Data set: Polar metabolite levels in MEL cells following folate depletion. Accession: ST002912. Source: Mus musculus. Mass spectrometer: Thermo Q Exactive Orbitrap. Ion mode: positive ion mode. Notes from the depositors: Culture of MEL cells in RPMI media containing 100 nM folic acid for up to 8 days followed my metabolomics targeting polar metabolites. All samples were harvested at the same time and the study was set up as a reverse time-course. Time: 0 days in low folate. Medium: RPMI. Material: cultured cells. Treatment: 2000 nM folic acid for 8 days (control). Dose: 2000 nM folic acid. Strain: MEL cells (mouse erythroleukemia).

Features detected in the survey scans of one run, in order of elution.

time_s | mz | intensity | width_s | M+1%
111 | 377.315 | 1.6e5 | 3 | -
111 | 269.210 | 1.5e5 | 6 | -
111 | 315.177 | 1.4e5 | 4 | -
111 | 310.222 | 6.4e4 | 9 | -
111 | 307.247 | 6.3e4 | 10 | -
111 | 423.274 | 6.1e4 | 14 | -
113 | 510.392 | 8.0e5 | 20 | 33
113 | 581.307 | 6.7e5 | 16 | -
113 | 239.127 | 3.6e5 | 7 | -
113 | 320.170 | 2.8e5 | 9 | -
113 | 364.196 | 2.3e5 | 6 | -
113 | 332.279 | 2.2e5 | 9 | -
113 | 376.233 | 1.7e5 | 4 | -
113 | 278.232 | 1.6e5 | 3 | -
113 | 302.232 | 1.6e5 | 11 | -
113 | 525.301 | 1.3e5 | 11 | -
113 | 471.307 | 1.3e5 | 6 | -
113 | 341.305 | 1.3e5 | 4 | -
113 | 439.301 | 1.2e5 | 13 | -
113 | 494.360 | 2.1e5 | 23 | -
113 | 450.306 | 2.0e5 | 9 | -
114 | 284.221 | 7.9e5 | 11 | 18
114 | 454.292 | 7.5e5 | 17 | 34
114 | 509.379 | 5.8e5 | 17 | -
114 | 192.138 | 5.0e5 | 10 | -
114 | 82.955 | 4.8e5 | 6 | -
114 | 191.164 | 4.7e5 | 9 | -
114 | 183.078 | 4.2e5 | 6 | -
114 | 526.376 | 3.5e5 | 17 | -
114 | 420.331 | 3.3e5 | 7 | -
114 | 376.305 | 3.0e5 | 8 | -
114 | 506.359 | 2.9e5 | 10 | -
114 | 762.527 | 2.6e5 | 7 | -
114 | 280.175 | 2.5e5 | 9 | -
114 | 573.302 | 2.5e5 | 13 | -
114 | 542.323 | 2.3e5 | 10 | -
114 | 83.067 | 2.2e5 | 10 | -
114 | 794.566 | 2.2e5 | 6 | -
114 | 357.235 | 2.1e5 | 9 | -
114 | 397.270 | 1.9e5 | 19 | -
114 | 286.201 | 1.9e5 | 4 | -
114 | 547.358 | 1.8e5 | 16 | -
114 | 344.242 | 1.8e5 | 11 | -
114 | 328.248 | 1.5e5 | 7 | -
114 | 291.145 | 1.5e5 | 4 | -
114 | 258.242 | 1.5e5 | 6 | -
114 | 425.302 | 1.5e5 | 17 | 25
114 | 342.227 | 1.4e5 | 4 | -
114 | 324.274 | 1.3e5 | 7 | -
114 | 288.216 | 1.2e5 | 9 | -
114 | 354.284 | 1.2e5 | 7 | -
114 | 314.232 | 1.2e5 | 7 | -
114 | 398.289 | 1.2e5 | 13 | -
114 | 329.279 | 4.4e5 | 11 | 9
114 | 309.226 | 2.3e5 | 9 | -
114 | 280.211 | 1.9e5 | 7 | -
114 | 372.274 | 6.5e4 | 14 | -
116 | 480.344 | 7.5e5 | 16 | 33
116 | 300.216 | 6.4e5 | 6 | -
116 | 510.355 | 5.5e5 | 17 | 24
116 | 508.339 | 5.5e5 | 16 | 27
116 | 221.137 | 2.7e5 | 6 | -
116 | 284.185 | 2.7e5 | 9 | -
116 | 555.292 | 2.6e5 | 13 | -
116 | 788.542 | 2.3e5 | 7 | -
116 | 316.211 | 2.3e5 | 11 | -
116 | 798.633 | 2.2e5 | 19 | -
116 | 335.211 | 2.1e5 | 10 | -
116 | 266.196 | 1.8e5 | 4 | -
116 | 372.222 | 1.7e5 | 7 | -
116 | 326.253 | 1.6e5 | 6 | -
116 | 290.195 | 1.6e5 | 4 | -
116 | 386.275 | 1.5e5 | 6 | -
116 | 434.338 | 1.5e5 | 7 | -
116 | 294.227 | 1.4e5 | 4 | -
116 | 320.206 | 1.4e5 | 7 | -
116 | 315.263 | 1.3e5 | 4 | -
116 | 436.290 | 1.2e5 | 4 | -
116 | 270.206 | 1.8e5 | 9 | -
116 | 304.248 | 1.3e5 | 7 | -
117 | 438.297 | 6.5e5 | 14 | -
117 | 608.385 | 5.6e5 | 11 | -
117 | 518.321 | 4.8e5 | 19 | 42
117 | 163.075 | 3.2e5 | 6 | -
117 | 452.276 | 3.0e5 | 9 | -
117 | 652.410 | 2.8e5 | 10 | -
117 | 276.272 | 2.8e5 | 9 | -
117 | 328.196 | 2.7e5 | 4 | -
117 | 484.366 | 2.7e5 | 13 | -
117 | 262.147 | 2.5e5 | 8 | -
117 | 296.243 | 2.4e5 | 7 | -
117 | 149.060 | 2.2e5 | 7 | -
117 | 408.222 | 2.2e5 | 4 | -
117 | 308.206 | 2.1e5 | 7 | -
117 | 255.159 | 2.0e5 | 6 | -
117 | 156.149 | 1.9e5 | 19 | -
117 | 318.227 | 1.8e5 | 6 | -
117 | 416.248 | 1.5e5 | 6 | -
117 | 254.211 | 1.5e5 | 4 | -
117 | 346.258 | 1.4e5 | 11 | -
117 | 313.237 | 1.3e5 | 4 | -
117 | 358.222 | 1.2e5 | 6 | -
117 | 396.274 | 1.1e5 | 4 | -
117 | 399.358 | 1.1e5 | 4 | -
117 | 517.330 | 2.7e5 | 11 | -
117 | 260.131 | 2.6e5 | 9 | -
117 | 317.279 | 2.2e5 | 15 | -
117 | 500.304 | 1.6e5 | 16 | 20
118 | 482.324 | 7.7e5 | 16 | 25
118 | 564.358 | 7.6e5 | 13 | 28
118 | 214.180 | 4.7e5 | 33 | -
118 | 200.164 | 2.5e5 | 26 | -
118 | 259.238 | 2.3e5 | 22 | -
118 | 464.283 | 2.2e5 | 13 | -
118 | 258.279 | 2.1e5 | 11 | -
118 | 346.222 | 1.6e5 | 10 | -
118 | 336.237 | 1.4e5 | 4 | -
118 | 464.312 | 1.2e5 | 16 | -
119 | 317.189 | 4.8e5 | 9 | -
120 | 163.133 | 8.5e5 | 9 | -
120 | 225.196 | 6.3e5 | 13 | -
120 | 371.326 | 5.1e5 | 12 | -
120 | 276.138 | 4.0e5 | 9 | -
120 | 204.105 | 4.0e5 | 7 | -
120 | 229.199 | 2.8e5 | 20 | -
120 | 352.196 | 2.5e5 | 7 | -
120 | 284.170 | 2.2e5 | 7 | -
120 | 287.125 | 2.0e5 | 4 | -
120 | 265.190 | 1.9e5 | 6 | -
120 | 119.089 | 1.7e5 | 6 | -
120 | 473.311 | 1.3e5 | 14 | -
120 | 304.211 | 1.2e5 | 4 | -
120 | 269.211 | 1.2e5 | 7 | -
120 | 538.350 | 1.2e5 | 14 | -
120 | 360.201 | 1.1e5 | 6 | -
120 | 329.152 | 1.1e5 | 4 | -
120 | 312.201 | 1.0e5 | 4 | -
120 | 467.332 | 1.0e5 | 19 | -
120 | 328.211 | 1.0e5 | 4 | -
120 | 342.212 | 1.0e5 | 4 | -
121 | 220.133 | 8.5e5 | 10 | -
121 | 261.253 | 3.8e5 | 8 | -
121 | 324.165 | 3.7e5 | 7 | -
121 | 283.282 | 2.3e5 | 18 | -
121 | 328.320 | 2.3e5 | 17 | -
121 | 583.254 | 2.2e5 | 16 | -
121 | 516.304 | 2.1e5 | 10 | -
121 | 691.508 | 2.0e5 | 6 | -
121 | 340.760 | 1.8e5 | 10 | -
121 | 155.107 | 1.7e5 | 16 | -
121 | 302.196 | 1.5e5 | 6 | -
121 | 274.201 | 1.5e5 | 13 | -
121 | 513.338 | 1.4e5 | 13 | -
121 | 663.452 | 1.4e5 | 7 | -
121 | 310.201 | 2.2e5 | 10 | 15
121 | 318.191 | 1.8e5 | 13 | -
121 | 504.340 | 1.8e5 | 16 | -
121 | 275.148 | 1.6e5 | 13 | -
123 | 181.170 | 6.9e5 | 11 | -
123 | 171.149 | 6.1e5 | 414 | -
123 | 242.175 | 5.6e5 | 11 | -
123 | 237.169 | 4.4e5 | 6 | -
123 | 344.298 | 4.0e5 | 10 | -
123 | 285.180 | 3.7e5 | 10 | -
123 | 237.196 | 3.6e5 | 50 | -
123 | 240.143 | 3.0e5 | 6 | -
123 | 702.540 | 2.9e5 | 49 | -
123 | 268.175 | 2.2e5 | 5 | -
123 | 495.378 | 2.2e5 | 9 | -
123 | 468.343 | 2.2e5 | 11 | -
123 | 274.273 | 2.1e5 | 16 | -
123 | 466.292 | 2.1e5 | 13 | -
123 | 280.263 | 2.0e5 | 16 | -
123 | 142.159 | 1.9e5 | 7 | -
123 | 314.304 | 1.6e5 | 7 | -
123 | 365.301 | 1.5e5 | 13 | -
123 | 338.217 | 1.4e5 | 6 | -
123 | 348.274 | 1.3e5 | 11 | -
123 | 454.329 | 1.3e5 | 11 | -
123 | 258.170 | 1.2e5 | 3 | -
123 | 302.295 | 1.2e5 | 13 | -
123 | 433.314 | 1.1e5 | 10 | -
123 | 440.313 | 1.1e5 | 14 | -
123 | 308.170 | 7.2e5 | 7 | 18
123 | 390.284 | 2.2e5 | 10 | -
124 | 282.278 | 8.3e5 | 22 | -
124 | 301.284 | 5.9e5 | 10 | 19
124 | 286.273 | 4.3e5 | 20 | -
124 | 280.138 | 3.9e5 | 7 | -
124 | 450.320 | 3.6e5 | 11 | 46
124 | 198.185 | 2.6e5 | 6 | -
124 | 416.285 | 2.5e5 | 7 | -
124 | 717.525 | 2.1e5 | 9 | -
124 | 263.112 | 2.0e5 | 7 | -
124 | 282.190 | 1.9e5 | 9 | -
124 | 294.190 | 1.9e5 | 9 | -
124 | 72.081 | 1.9e5 | 13 | -
124 | 842.660 | 1.8e5 | 17 | -
124 | 414.299 | 1.6e5 | 11 | -
124 | 290.268 | 1.4e5 | 10 | -
